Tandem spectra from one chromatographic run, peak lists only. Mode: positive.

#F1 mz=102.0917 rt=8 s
[60.045, 1.000]|[102.089, 0.864]|[60.081, 0.146]|[58.066, 0.014]

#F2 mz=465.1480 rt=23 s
[301.140, 1.000]|[465.150, 0.218]|[186.995, 0.163]|[104.991, 0.050]|[383.094, 0.033]|[383.207, 0.018]|[219.080, 0.017]|[301.221, 0.016]|[219.095, 0.011]|[301.013, 0.011]

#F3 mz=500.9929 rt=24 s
[500.996, 1.000]|[268.998, 0.828]|[418.990, 0.534]|[186.995, 0.476]|[254.984, 0.295]|[433.004, 0.258]|[104.991, 0.139]|[351.007, 0.116]|[336.983, 0.096]|[172.979, 0.076]
[337.002, 0.044]|[337.145, 0.041]|[292.949, 0.035]|[380.939, 0.026]|[223.098, 0.025]|[440.935, 0.024]|[441.021, 0.024]|[265.079, 0.018]

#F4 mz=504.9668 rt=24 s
[268.998, 1.000]|[422.964, 0.769]|[504.969, 0.707]|[186.995, 0.623]|[104.991, 0.229]|[444.982, 0.066]|[280.971, 0.054]|[362.979, 0.037]|[444.958, 0.035]|[262.974, 0.031]
[341.006, 0.030]|[341.074, 0.025]|[487.005, 0.024]|[198.972, 0.023]|[355.073, 0.021]|[445.117, 0.017]|[363.020, 0.016]|[341.033, 0.015]

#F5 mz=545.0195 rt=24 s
[545.016, 1.000]|[299.010, 0.952]|[135.002, 0.357]|[463.024, 0.354]|[269.001, 0.168]|[381.027, 0.132]|[186.994, 0.077]|[217.077, 0.074]|[299.085, 0.071]|[381.008, 0.070]
[463.133, 0.059]|[381.094, 0.056]|[104.990, 0.053]|[402.998, 0.049]|[485.092, 0.047]|[463.162, 0.039]|[381.076, 0.039]|[484.939, 0.034]

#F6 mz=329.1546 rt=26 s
[329.157, 1.000]|[247.005, 0.352]|[164.921, 0.177]|[98.984, 0.161]|[104.993, 0.112]|[247.096, 0.103]|[229.108, 0.090]|[255.119, 0.069]|[174.990, 0.065]|[183.065, 0.056]
[247.130, 0.049]|[246.917, 0.049]|[181.087, 0.042]|[268.987, 0.041]|[269.147, 0.034]|[135.000, 0.031]|[247.084, 0.031]|[269.181, 0.026]

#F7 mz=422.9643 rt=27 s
[422.965, 1.000]|[186.996, 0.270]|[104.995, 0.175]|[340.969, 0.167]|[362.931, 0.115]|[362.960, 0.101]|[345.003, 0.042]|[128.950, 0.034]|[378.957, 0.029]|[378.979, 0.029]
[298.976, 0.026]|[220.915, 0.022]|[258.971, 0.012]|[164.922, 0.010]

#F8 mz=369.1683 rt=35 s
[369.164, 1.000]|[105.072, 0.769]|[333.272, 0.261]|[327.073, 0.258]|[301.143, 0.248]|[59.064, 0.220]|[212.110, 0.208]|[88.111, 0.134]

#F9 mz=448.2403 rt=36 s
[448.246, 1.000]|[431.219, 0.131]|[59.063, 0.120]|[431.196, 0.086]|[413.180, 0.076]|[297.130, 0.075]|[105.068, 0.064]|[133.063, 0.060]|[387.184, 0.048]|[297.140, 0.037]
[149.022, 0.029]|[431.176, 0.025]|[387.967, 0.024]|[133.076, 0.020]|[151.074, 0.020]|[239.071, 0.019]|[191.089, 0.017]|[385.373, 0.016]

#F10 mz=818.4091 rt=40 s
[415.210, 1.000]|[432.242, 0.542]|[818.398, 0.368]|[387.183, 0.174]|[119.083, 0.144]|[404.202, 0.120]|[404.214, 0.099]|[432.219, 0.078]|[281.131, 0.056]|[387.203, 0.052]
[281.093, 0.035]|[756.356, 0.034]|[105.070, 0.023]|[147.065, 0.020]|[135.081, 0.016]

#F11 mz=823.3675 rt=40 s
[437.193, 1.000]|[823.371, 0.497]|[409.162, 0.289]|[435.795, 0.016]

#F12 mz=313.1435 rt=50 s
[91.055, 1.000]|[149.022, 0.995]|[313.148, 0.519]|[205.086, 0.385]|[65.040, 0.052]|[281.254, 0.026]|[59.066, 0.022]|[296.253, 0.018]|[253.212, 0.017]|[107.086, 0.016]
[239.065, 0.016]|[226.994, 0.016]|[121.036, 0.011]

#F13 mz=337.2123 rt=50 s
[59.063, 1.000]|[279.096, 0.050]|[201.049, 0.027]|[295.228, 0.016]|[277.007, 0.016]|[277.089, 0.016]|[59.084, 0.015]|[214.951, 0.014]

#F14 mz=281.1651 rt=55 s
[151.028, 1.000]|[150.026, 0.832]|[149.023, 0.598]|[281.166, 0.375]|[207.092, 0.268]|[206.092, 0.062]|[205.086, 0.041]|[122.033, 0.040]|[123.033, 0.031]|[121.030, 0.028]
[263.232, 0.024]|[206.083, 0.023]|[94.038, 0.020]|[93.036, 0.016]|[133.064, 0.016]|[98.976, 0.015]|[239.146, 0.013]|[236.933, 0.013]

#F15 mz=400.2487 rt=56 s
[88.113, 1.000]|[400.247, 0.782]|[339.984, 0.225]|[383.277, 0.154]|[383.333, 0.103]|[382.307, 0.085]|[239.149, 0.071]|[239.125, 0.071]|[341.080, 0.065]|[338.967, 0.064]
[299.159, 0.060]|[298.952, 0.060]|[74.104, 0.053]|[383.318, 0.051]|[239.133, 0.047]|[275.937, 0.044]|[127.008, 0.039]|[382.322, 0.034]

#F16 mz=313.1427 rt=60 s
[149.023, 1.000]|[91.056, 0.752]|[313.147, 0.627]|[205.088, 0.269]|[239.067, 0.088]|[271.945, 0.040]|[170.110, 0.033]|[296.204, 0.024]|[121.031, 0.021]|[271.159, 0.018]
[81.068, 0.018]|[65.038, 0.015]|[296.223, 0.014]|[165.124, 0.014]|[212.120, 0.012]|[105.069, 0.011]|[96.059, 0.011]|[93.072, 0.011]

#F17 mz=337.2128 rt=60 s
[59.063, 1.000]|[337.214, 0.806]|[216.954, 0.031]|[279.090, 0.028]|[201.046, 0.023]|[319.246, 0.019]|[320.199, 0.013]|[59.085, 0.011]|[214.949, 0.010]

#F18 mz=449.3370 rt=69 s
[449.336, 1.000]|[59.062, 0.358]|[238.954, 0.086]|[388.991, 0.085]|[404.968, 0.074]|[171.156, 0.073]|[88.111, 0.072]|[346.910, 0.057]|[432.300, 0.051]|[430.992, 0.051]
[431.071, 0.051]|[388.936, 0.049]|[414.106, 0.038]|[389.093, 0.036]|[389.291, 0.036]|[370.837, 0.036]|[367.257, 0.035]|[347.125, 0.034]

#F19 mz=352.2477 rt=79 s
[74.098, 1.000]|[279.156, 0.085]|[59.063, 0.073]|[317.188, 0.068]|[137.097, 0.059]|[335.289, 0.046]|[279.100, 0.045]|[204.944, 0.036]|[155.081, 0.032]|[233.096, 0.029]
[88.115, 0.024]|[279.079, 0.021]|[128.949, 0.018]|[335.303, 0.012]|[275.119, 0.010]

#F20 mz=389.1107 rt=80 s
[223.064, 1.000]|[281.052, 0.875]|[207.031, 0.732]|[297.085, 0.608]|[389.113, 0.423]|[372.312, 0.224]|[149.044, 0.199]|[345.026, 0.195]|[372.231, 0.172]|[355.070, 0.151]
[191.002, 0.120]|[111.050, 0.118]|[371.097, 0.090]|[372.334, 0.086]|[344.908, 0.083]|[59.063, 0.079]|[301.142, 0.077]|[265.026, 0.073]

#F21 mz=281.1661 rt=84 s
[151.028, 1.000]|[150.026, 0.807]|[149.024, 0.565]|[281.167, 0.349]|[207.091, 0.201]|[206.085, 0.085]|[205.082, 0.050]|[121.028, 0.048]|[123.034, 0.040]|[122.032, 0.033]
[248.987, 0.029]|[265.019, 0.025]|[160.991, 0.014]|[93.034, 0.014]|[57.072, 0.013]|[207.026, 0.012]|[203.049, 0.012]|[98.977, 0.010]

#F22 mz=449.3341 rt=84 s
[449.330, 1.000]|[59.063, 0.375]|[389.342, 0.182]|[88.114, 0.158]|[389.037, 0.083]|[171.120, 0.041]

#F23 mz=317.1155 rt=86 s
[317.116, 1.000]|[256.966, 0.486]|[59.062, 0.088]|[98.977, 0.072]|[210.997, 0.045]|[275.991, 0.031]|[257.014, 0.030]|[234.917, 0.028]|[300.198, 0.021]|[300.247, 0.021]
[282.250, 0.021]|[258.257, 0.020]|[214.952, 0.018]|[67.059, 0.015]|[98.990, 0.012]|[128.949, 0.012]|[136.932, 0.007]

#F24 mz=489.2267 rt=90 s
[489.230, 1.000]|[105.069, 0.161]|[369.169, 0.079]|[366.889, 0.071]|[368.942, 0.063]|[119.049, 0.061]|[295.192, 0.048]|[59.066, 0.044]|[105.077, 0.043]|[392.344, 0.033]
[322.008, 0.030]|[366.925, 0.028]|[249.097, 0.026]|[426.881, 0.026]|[426.932, 0.026]|[392.358, 0.024]|[301.137, 0.021]|[293.101, 0.021]

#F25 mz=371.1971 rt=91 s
[371.198, 1.000]|[59.063, 0.613]|[228.135, 0.165]|[129.055, 0.121]|[128.955, 0.112]|[227.122, 0.111]|[147.066, 0.082]|[111.044, 0.066]|[268.979, 0.061]|[166.953, 0.054]
[310.997, 0.042]|[311.036, 0.032]|[268.992, 0.030]|[165.087, 0.027]|[101.060, 0.024]|[355.084, 0.023]|[83.085, 0.022]|[310.923, 0.021]

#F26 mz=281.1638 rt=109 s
[151.028, 1.000]|[150.026, 0.810]|[149.023, 0.545]|[281.166, 0.349]|[207.092, 0.203]|[206.090, 0.096]|[121.030, 0.041]|[205.085, 0.040]|[122.032, 0.039]|[123.034, 0.031]
[93.035, 0.013]|[57.071, 0.011]|[198.085, 0.011]

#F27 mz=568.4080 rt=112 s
[510.355, 1.000]|[568.408, 0.170]|[184.073, 0.148]|[492.344, 0.049]|[104.107, 0.013]

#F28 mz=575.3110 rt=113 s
[575.315, 1.000]|[279.159, 0.153]|[280.162, 0.133]|[149.022, 0.064]|[205.084, 0.062]|[59.063, 0.060]|[206.094, 0.036]|[150.026, 0.034]|[493.359, 0.032]|[555.316, 0.012]
[533.339, 0.012]|[517.380, 0.012]|[475.337, 0.009]|[532.326, 0.009]|[297.137, 0.009]|[297.187, 0.009]|[452.216, 0.009]|[297.238, 0.008]

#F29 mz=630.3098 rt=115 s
[630.311, 1.000]|[532.331, 0.389]|[527.209, 0.294]|[473.264, 0.088]|[548.326, 0.066]|[548.301, 0.062]|[510.350, 0.042]|[203.005, 0.040]|[600.300, 0.036]|[262.083, 0.035]
[570.302, 0.028]|[467.367, 0.025]|[304.022, 0.024]|[203.015, 0.023]|[473.289, 0.022]|[489.224, 0.015]|[570.268, 0.014]|[600.277, 0.012]

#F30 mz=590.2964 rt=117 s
[590.300, 1.000]|[532.336, 0.631]|[473.264, 0.315]|[104.104, 0.054]|[133.088, 0.031]|[447.257, 0.029]|[573.396, 0.020]|[327.292, 0.015]|[291.221, 0.014]|[327.275, 0.010]

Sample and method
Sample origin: Mus musculus
Run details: material: lipid standards; strain: C57BL/6; run type: standard
Title: Metabolomics Workbench ST000676 - GNPS - Effect of high fat diet and streptozotocin treatment on neuropathy
